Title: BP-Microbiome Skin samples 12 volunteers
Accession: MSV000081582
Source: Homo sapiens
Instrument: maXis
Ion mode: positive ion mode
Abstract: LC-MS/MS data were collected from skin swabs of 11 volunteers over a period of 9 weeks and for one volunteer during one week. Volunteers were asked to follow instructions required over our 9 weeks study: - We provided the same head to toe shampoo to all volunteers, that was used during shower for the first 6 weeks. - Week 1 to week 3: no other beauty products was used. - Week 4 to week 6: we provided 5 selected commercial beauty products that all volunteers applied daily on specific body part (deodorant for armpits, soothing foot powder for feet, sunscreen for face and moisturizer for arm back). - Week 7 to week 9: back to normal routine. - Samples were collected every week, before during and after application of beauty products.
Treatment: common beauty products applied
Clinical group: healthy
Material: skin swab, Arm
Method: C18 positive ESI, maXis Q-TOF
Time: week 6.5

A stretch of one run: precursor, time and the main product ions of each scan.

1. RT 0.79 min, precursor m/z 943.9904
943.990, int 100 / 815.735, int 28 / 346.936, int 24
418.087, int 24 / 882.714, int 20 / 606.740, int 18
721.726, int 18 / 730.269, int 18 / 939.960, int 18
740.858, int 16 / 582.810, int 16 / 464.804, int 15
467.848, int 15 / 740.582, int 14 / 636.963, int 13
776.580, int 12 / 818.480, int 11 / 837.666, int 11

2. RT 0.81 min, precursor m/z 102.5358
97.031, int 100 / 79.017, int 87 / 98.023, int 79

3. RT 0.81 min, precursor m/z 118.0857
118.085, int 100 / 118.124, int 15 / 118.036, int 14
116.965, int 13

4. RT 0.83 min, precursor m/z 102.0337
79.017, int 100 / 84.958, int 88 / 97.026, int 24

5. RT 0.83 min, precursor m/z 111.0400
99.528, int 100 / 105.014, int 54 / 97.030, int 52
99.513, int 50 / 109.037, int 47 / 98.514, int 34
90.522, int 18

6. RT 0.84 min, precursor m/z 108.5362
98.512, int 100 / 99.532, int 29

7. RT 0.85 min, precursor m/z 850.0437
808.000, int 100 / 676.031, int 34 / 319.934, int 32
809.000, int 31 / 850.047, int 30 / 778.753, int 29
175.981, int 29 / 228.911, int 29 / 721.849, int 27
471.948, int 27 / 695.946, int 26 / 810.010, int 26
305.090, int 25 / 656.848, int 25 / 248.922, int 24
679.783, int 24 / 829.940, int 23 / 813.023, int 22

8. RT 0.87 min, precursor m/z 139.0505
121.042, int 100 / 139.052, int 77 / 102.972, int 71
120.978, int 50 / 84.962, int 41 / 116.969, int 41
96.971, int 34 / 93.068, int 25 / 121.081, int 24
103.948, int 11 / 129.053, int 10

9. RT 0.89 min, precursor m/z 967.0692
922.009, int 100 / 250.912, int 25 / 480.030, int 22
719.751, int 19 / 789.876, int 18 / 923.006, int 17
175.986, int 17 / 344.935, int 17 / 236.963, int 16
321.928, int 16 / 563.951, int 16 / 678.747, int 16
886.048, int 16 / 790.025, int 16 / 605.898, int 16
924.007, int 16 / 338.925, int 15 / 791.374, int 15

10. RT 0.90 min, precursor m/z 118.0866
118.086, int 100 / 118.124, int 22 / 116.965, int 20
117.967, int 15 / 118.142, int 7

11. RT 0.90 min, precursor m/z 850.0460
808.002, int 100 / 850.046, int 62 / 808.991, int 32
431.943, int 29 / 583.972, int 29 / 439.999, int 21
655.997, int 21 / 580.907, int 20 / 747.034, int 20
412.960, int 19 / 702.016, int 19 / 563.975, int 19
359.933, int 17 / 609.991, int 16 / 677.986, int 16
695.988, int 16 / 677.919, int 16 / 677.013, int 15

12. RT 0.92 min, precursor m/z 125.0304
124.088, int 100 / 125.002, int 48 / 125.084, int 42
125.102, int 42

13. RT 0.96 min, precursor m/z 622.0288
622.027, int 100 / 490.915, int 31 / 289.939, int 27
390.781, int 26 / 575.195, int 26 / 291.933, int 25
254.933, int 24 / 449.145, int 24 / 517.902, int 24
207.979, int 22 / 270.982, int 21 / 309.939, int 20
540.021, int 19 / 229.155, int 18 / 247.935, int 18
414.983, int 18 / 473.091, int 18 / 560.877, int 17

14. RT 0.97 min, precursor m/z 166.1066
120.083, int 100 / 143.063, int 63 / 133.051, int 60
124.090, int 39 / 151.096, int 38 / 131.050, int 38
149.081, int 37 / 166.103, int 36 / 96.957, int 32
98.952, int 32 / 148.979, int 29

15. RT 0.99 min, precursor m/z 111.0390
88.022, int 100 / 97.026, int 81 / 99.951, int 63

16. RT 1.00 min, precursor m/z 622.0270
622.027, int 100 / 415.972, int 33 / 354.953, int 32
248.985, int 23 / 288.924, int 23 / 389.015, int 21
518.205, int 21 / 329.946, int 20 / 429.995, int 20
531.018, int 20 / 268.914, int 19 / 311.948, int 19
397.843, int 18 / 511.219, int 18 / 225.937, int 16
320.912, int 16 / 393.963, int 16 / 563.791, int 15

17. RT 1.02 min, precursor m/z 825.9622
825.969, int 100 / 405.941, int 24 / 254.968, int 22
718.674, int 22 / 357.873, int 21 / 229.941, int 20
779.230, int 20 / 822.010, int 20 / 822.049, int 20
581.985, int 19 / 672.877, int 18 / 377.804, int 18
592.942, int 17 / 308.943, int 17 / 693.965, int 16
263.899, int 16 / 364.937, int 15 / 653.027, int 15

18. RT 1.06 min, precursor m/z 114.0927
114.091, int 100 / 84.973, int 25 / 85.061, int 11

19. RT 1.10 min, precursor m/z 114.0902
114.092, int 100 / 85.914, int 19

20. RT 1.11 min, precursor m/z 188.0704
146.059, int 100 / 188.074, int 92 / 147.061, int 62
91.060, int 44 / 119.064, int 31 / 170.056, int 27
151.078, int 24

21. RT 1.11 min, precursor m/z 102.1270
102.128, int 100 / 88.024, int 54

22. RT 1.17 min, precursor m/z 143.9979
116.964, int 100 / 84.959, int 65 / 126.060, int 57
102.029, int 56 / 101.021, int 53 / 125.093, int 45
127.071, int 45 / 80.991, int 42 / 126.997, int 42
139.852, int 40 / 108.985, int 32 / 100.033, int 16

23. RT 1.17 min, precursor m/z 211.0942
195.120, int 100 / 177.167, int 42 / 194.992, int 41
149.055, int 36 / 193.148, int 34 / 167.973, int 33
187.967, int 31 / 156.912, int 24 / 195.150, int 19
195.937, int 16 / 85.065, int 12

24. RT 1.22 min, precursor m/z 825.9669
825.960, int 100 / 469.922, int 24 / 478.781, int 22
470.893, int 20 / 261.903, int 19 / 552.878, int 19
500.942, int 18 / 664.199, int 17 / 551.145, int 17
822.020, int 16 / 681.894, int 15 / 263.898, int 14
534.518, int 14 / 696.947, int 14 / 262.891, int 14
693.954, int 13 / 737.096, int 13 / 337.898, int 12

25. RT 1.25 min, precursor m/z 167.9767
151.103, int 100 / 151.012, int 55 / 144.962, int 40
152.082, int 36

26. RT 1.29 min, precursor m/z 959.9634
959.963, int 100 / 957.987, int 24 / 784.711, int 18
495.051, int 16 / 415.019, int 15 / 653.947, int 15
344.924, int 13 / 776.358, int 13 / 658.928, int 12
899.013, int 11 / 577.338, int 11 / 585.799, int 11
860.897, int 11 / 562.899, int 9 / 566.877, int 9
712.946, int 9 / 780.962, int 7 / 945.007, int 7

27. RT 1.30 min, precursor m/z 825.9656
825.966, int 100 / 693.940, int 88 / 245.939, int 61
228.908, int 54 / 661.068, int 52 / 420.867, int 50
529.205, int 50 / 252.931, int 49 / 581.930, int 49
339.892, int 46 / 684.009, int 46 / 257.839, int 45
271.928, int 43 / 738.879, int 42 / 275.902, int 41
694.971, int 40 / 245.889, int 39 / 577.985, int 39

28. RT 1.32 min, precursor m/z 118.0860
118.085, int 100 / 89.079, int 29

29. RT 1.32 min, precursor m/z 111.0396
99.015, int 100 / 88.027, int 96 / 105.010, int 82
83.049, int 50 / 97.919, int 28

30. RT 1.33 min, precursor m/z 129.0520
98.510, int 100 / 83.085, int 98

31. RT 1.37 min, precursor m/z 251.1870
154.069, int 100 / 211.103, int 77 / 234.113, int 61
222.953, int 55 / 183.007, int 50 / 245.967, int 47
183.955, int 42 / 197.119, int 42 / 233.177, int 39

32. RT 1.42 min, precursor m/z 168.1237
151.097, int 100 / 80.944, int 64 / 121.081, int 61
127.077, int 61 / 149.969, int 59 / 130.961, int 50
113.059, int 47 / 131.955, int 47 / 151.037, int 45
127.894, int 44 / 144.965, int 38 / 139.979, int 36
151.015, int 35 / 168.120, int 32 / 125.059, int 22

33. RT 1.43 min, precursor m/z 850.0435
808.005, int 100 / 292.929, int 24 / 850.047, int 24
809.010, int 22 / 808.127, int 20 / 472.953, int 20
451.959, int 19 / 481.831, int 19 / 339.954, int 18
542.953, int 17 / 348.971, int 17 / 449.980, int 17
245.936, int 16 / 745.546, int 16 / 405.957, int 16
248.912, int 15 / 712.160, int 15 / 241.952, int 14

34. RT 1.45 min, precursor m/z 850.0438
807.998, int 100 / 850.045, int 61 / 808.995, int 44
143.061, int 24 / 543.952, int 23 / 240.973, int 23
771.011, int 23 / 482.001, int 20 / 308.971, int 20
809.049, int 19 / 807.659, int 18 / 318.953, int 17
500.991, int 17 / 227.083, int 16 / 541.967, int 16
604.979, int 16 / 740.664, int 16 / 228.932, int 16

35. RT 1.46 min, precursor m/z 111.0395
111.039, int 100 / 87.006, int 75 / 91.931, int 71
109.035, int 65 / 97.024, int 49

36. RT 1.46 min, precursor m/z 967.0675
922.002, int 100 / 922.193, int 37 / 923.014, int 35
405.773, int 33 / 790.007, int 33 / 617.946, int 28
545.955, int 26 / 347.050, int 25 / 452.920, int 23
321.924, int 22 / 677.973, int 22 / 652.164, int 22
684.940, int 21 / 342.922, int 21 / 305.208, int 20
677.091, int 19 / 943.956, int 19 / 787.945, int 19

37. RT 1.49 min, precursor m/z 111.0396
88.024, int 100 / 105.886, int 83 / 96.018, int 65
94.948, int 63

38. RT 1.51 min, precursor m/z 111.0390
97.032, int 100 / 83.997, int 88 / 87.004, int 72
88.022, int 72 / 96.010, int 72

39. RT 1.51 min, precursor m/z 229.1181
183.113, int 100 / 183.136, int 46 / 185.983, int 45
118.085, int 42 / 211.107, int 40 / 193.134, int 28

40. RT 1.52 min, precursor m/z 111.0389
88.024, int 100 / 99.012, int 54 / 102.029, int 48
96.039, int 45 / 74.972, int 38 / 79.014, int 34
99.989, int 17

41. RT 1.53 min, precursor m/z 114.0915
114.091, int 100 / 78.948, int 13

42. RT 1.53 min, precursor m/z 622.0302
622.037, int 100 / 239.064, int 57 / 540.000, int 55
542.000, int 50 / 353.980, int 48 / 308.821, int 42
169.054, int 40 / 142.947, int 38 / 393.967, int 37
309.950, int 34 / 479.003, int 34 / 270.001, int 33
287.945, int 33 / 434.048, int 33 / 274.936, int 32
486.073, int 32 / 370.870, int 31 / 558.014, int 31

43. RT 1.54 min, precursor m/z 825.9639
263.924, int 100 / 825.972, int 87 / 274.933, int 73
227.925, int 69 / 467.917, int 69 / 577.868, int 69
337.900, int 64 / 566.882, int 59 / 688.092, int 59
578.719, int 55 / 261.900, int 53 / 785.040, int 52
245.889, int 49 / 512.883, int 47 / 823.036, int 45
734.940, int 43 / 809.191, int 43 / 140.066, int 42

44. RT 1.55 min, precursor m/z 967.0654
922.012, int 100 / 372.882, int 23 / 789.981, int 20
923.018, int 20 / 475.121, int 19 / 433.945, int 18
677.986, int 18 / 713.450, int 17 / 216.935, int 16
566.972, int 16 / 606.177, int 15 / 641.018, int 15
928.221, int 14 / 386.959, int 14 / 666.138, int 14
896.732, int 14 / 247.942, int 13 / 543.959, int 12

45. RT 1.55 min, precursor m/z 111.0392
98.512, int 100 / 96.014, int 52 / 99.528, int 44
100.190, int 25

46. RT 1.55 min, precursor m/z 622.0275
622.034, int 100 / 392.032, int 50 / 270.975, int 37
349.967, int 35 / 406.133, int 35 / 263.943, int 34
393.087, int 30 / 413.983, int 30 / 510.181, int 30
309.946, int 29 / 286.921, int 28 / 509.216, int 28
228.929, int 28 / 351.962, int 26 / 563.092, int 26
395.017, int 26 / 477.973, int 26 / 396.084, int 25

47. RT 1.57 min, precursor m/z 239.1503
223.134, int 100 / 180.101, int 47 / 237.128, int 44
203.128, int 39 / 196.065, int 37 / 136.069, int 36

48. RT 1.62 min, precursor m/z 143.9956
84.958, int 100 / 99.002, int 100 / 125.989, int 91
126.956, int 91 / 85.965, int 88 / 111.037, int 82
127.004, int 82 / 83.049, int 78 / 108.987, int 73
126.100, int 72 / 125.955, int 42

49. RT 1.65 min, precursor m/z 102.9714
97.002, int 100

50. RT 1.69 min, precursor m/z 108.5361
98.514, int 100 / 90.950, int 40 / 105.012, int 35

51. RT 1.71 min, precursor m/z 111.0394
99.013, int 100 / 109.035, int 90 / 87.004, int 82
108.138, int 74 / 107.907, int 44 / 100.009, int 40
97.102, int 38

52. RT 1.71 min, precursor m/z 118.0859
118.087, int 100 / 98.952, int 18

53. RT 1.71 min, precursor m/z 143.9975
125.966, int 100 / 98.956, int 65 / 125.986, int 57
111.967, int 50 / 116.965, int 44 / 91.008, int 26
84.955, int 19

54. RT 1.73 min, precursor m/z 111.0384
99.013, int 100 / 74.972, int 94 / 108.859, int 70
98.855, int 37 / 111.037, int 37 / 91.056, int 24

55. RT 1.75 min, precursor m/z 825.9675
825.960, int 100 / 248.998, int 31 / 489.964, int 30
469.914, int 28 / 712.102, int 28 / 728.127, int 28
396.955, int 26 / 581.942, int 26 / 303.869, int 26
720.685, int 25 / 227.934, int 23 / 824.068, int 22
358.886, int 21 / 502.875, int 19 / 281.909, int 18
701.237, int 18 / 822.026, int 17 / 656.889, int 17

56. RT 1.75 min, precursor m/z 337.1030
321.119, int 100 / 206.092, int 96 / 172.105, int 76
258.101, int 75 / 170.967, int 65 / 321.208, int 58
329.790, int 24 / 298.165, int 22

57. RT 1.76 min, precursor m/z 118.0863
118.085, int 100 / 100.045, int 37

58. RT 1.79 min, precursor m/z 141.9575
97.067, int 100 / 125.981, int 42 / 99.041, int 39
111.041, int 34

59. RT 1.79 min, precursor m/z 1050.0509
129.052, int 100 / 644.995, int 58 / 565.973, int 51
114.102, int 50 / 671.583, int 50 / 899.883, int 42
944.023, int 36 / 132.112, int 35 / 564.886, int 34
677.541, int 34 / 1005.945, int 33 / 1002.097, int 30
1005.968, int 30 / 514.956, int 28 / 621.836, int 25
667.093, int 25 / 1011.767, int 19 / 1008.109, int 15

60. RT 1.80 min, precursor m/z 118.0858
118.085, int 100 / 116.969, int 19

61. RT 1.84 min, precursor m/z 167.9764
167.975, int 100 / 151.099, int 56 / 84.957, int 53
149.944, int 47 / 109.064, int 41

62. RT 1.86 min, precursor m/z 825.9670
825.967, int 100 / 263.905, int 31 / 234.990, int 27
652.042, int 27 / 644.995, int 25 / 224.937, int 23
299.921, int 23 / 373.935, int 20 / 488.812, int 20
693.939, int 20 / 232.098, int 20 / 494.074, int 20
467.917, int 19 / 173.077, int 18 / 332.797, int 17
411.129, int 17 / 453.948, int 17 / 542.115, int 17

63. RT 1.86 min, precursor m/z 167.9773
167.976, int 100 / 125.037, int 67 / 149.969, int 55
151.098, int 54 / 116.965, int 50 / 133.067, int 48
150.029, int 48 / 108.041, int 47 / 153.190, int 42
139.979, int 37 / 141.092, int 32 / 130.963, int 30
148.977, int 29

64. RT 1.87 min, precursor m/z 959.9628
959.972, int 100 / 957.984, int 46 / 412.961, int 22
845.660, int 22 / 507.495, int 19 / 219.064, int 18
551.832, int 18 / 404.173, int 15 / 520.910, int 14
840.698, int 14 / 944.042, int 14 / 723.907, int 13
714.917, int 12 / 716.959, int 12 / 758.477, int 12
851.132, int 11 / 472.106, int 11 / 628.985, int 11

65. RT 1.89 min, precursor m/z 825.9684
825.963, int 100 / 263.903, int 34 / 202.930, int 30
201.929, int 26 / 583.939, int 25 / 568.170, int 25
378.910, int 20 / 453.957, int 20 / 572.595, int 20
621.237, int 20 / 337.901, int 19 / 435.184, int 19
264.887, int 18 / 336.901, int 18 / 458.126, int 18
711.965, int 18 / 584.905, int 17 / 582.945, int 16

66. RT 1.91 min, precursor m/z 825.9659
825.972, int 100 / 693.936, int 91 / 717.428, int 53
713.153, int 47 / 388.921, int 45 / 604.553, int 45
782.997, int 43 / 337.898, int 42 / 271.896, int 41
734.056, int 39 / 822.017, int 37 / 357.945, int 36
561.928, int 36 / 245.893, int 36 / 358.897, int 34
376.928, int 34 / 645.329, int 34 / 224.162, int 33

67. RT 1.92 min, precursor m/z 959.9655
959.963, int 100 / 957.978, int 51 / 659.807, int 48
114.848, int 44 / 683.079, int 44 / 641.084, int 43
728.911, int 43 / 958.032, int 40 / 916.280, int 40
346.976, int 38 / 291.095, int 34 / 943.962, int 34
825.965, int 33 / 600.104, int 32 / 900.940, int 31
805.028, int 31 / 653.963, int 29 / 713.971, int 29

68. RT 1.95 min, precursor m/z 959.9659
959.964, int 100 / 827.056, int 54 / 863.477, int 53
810.554, int 52 / 655.117, int 43 / 491.122, int 42
826.022, int 41 / 353.166, int 40 / 544.776, int 40
679.286, int 38 / 428.961, int 37 / 712.283, int 37
696.964, int 35 / 956.273, int 35 / 677.961, int 34
477.121, int 33 / 576.202, int 31 / 588.738, int 31

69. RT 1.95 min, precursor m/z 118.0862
118.087, int 100 / 118.109, int 40

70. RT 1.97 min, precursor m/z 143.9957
138.897, int 100 / 102.031, int 66 / 143.994, int 52
84.890, int 34 / 77.955, int 32 / 124.951, int 30

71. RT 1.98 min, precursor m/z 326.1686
326.171, int 100 / 138.111, int 59 / 95.058, int 49
175.117, int 48 / 117.089, int 48 / 112.085, int 46
212.143, int 40 / 185.108, int 38 / 267.228, int 38
289.983, int 38 / 195.181, int 37 / 252.918, int 35
190.966, int 35 / 308.164, int 34 / 167.103, int 32
304.022, int 31 / 116.081, int 30 / 267.124, int 30

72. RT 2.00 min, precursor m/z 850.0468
807.996, int 100 / 655.972, int 23 / 472.944, int 18
245.936, int 17 / 536.161, int 16 / 271.932, int 15
724.045, int 15 / 250.921, int 15 / 850.051, int 14
412.803, int 14 / 743.512, int 13 / 292.912, int 13
808.868, int 13 / 482.005, int 13 / 554.469, int 12
372.096, int 12 / 469.970, int 12 / 521.005, int 12

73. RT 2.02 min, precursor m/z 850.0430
807.988, int 100 / 299.928, int 32 / 138.062, int 31
175.984, int 29 / 721.833, int 29 / 258.964, int 28
808.999, int 27 / 650.155, int 26 / 699.927, int 25
574.671, int 24 / 480.989, int 24 / 635.970, int 24
501.899, int 23 / 561.956, int 23 / 523.905, int 22
800.010, int 22 / 543.968, int 22 / 810.022, int 21

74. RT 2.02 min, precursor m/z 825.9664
825.957, int 100 / 823.047, int 49 / 309.904, int 48
693.960, int 39 / 239.162, int 36 / 697.032, int 34
575.667, int 33 / 201.926, int 32 / 310.941, int 32
467.956, int 32 / 612.079, int 32 / 750.919, int 31
762.221, int 31 / 229.920, int 30 / 472.893, int 30
746.752, int 29 / 337.912, int 27 / 670.342, int 26
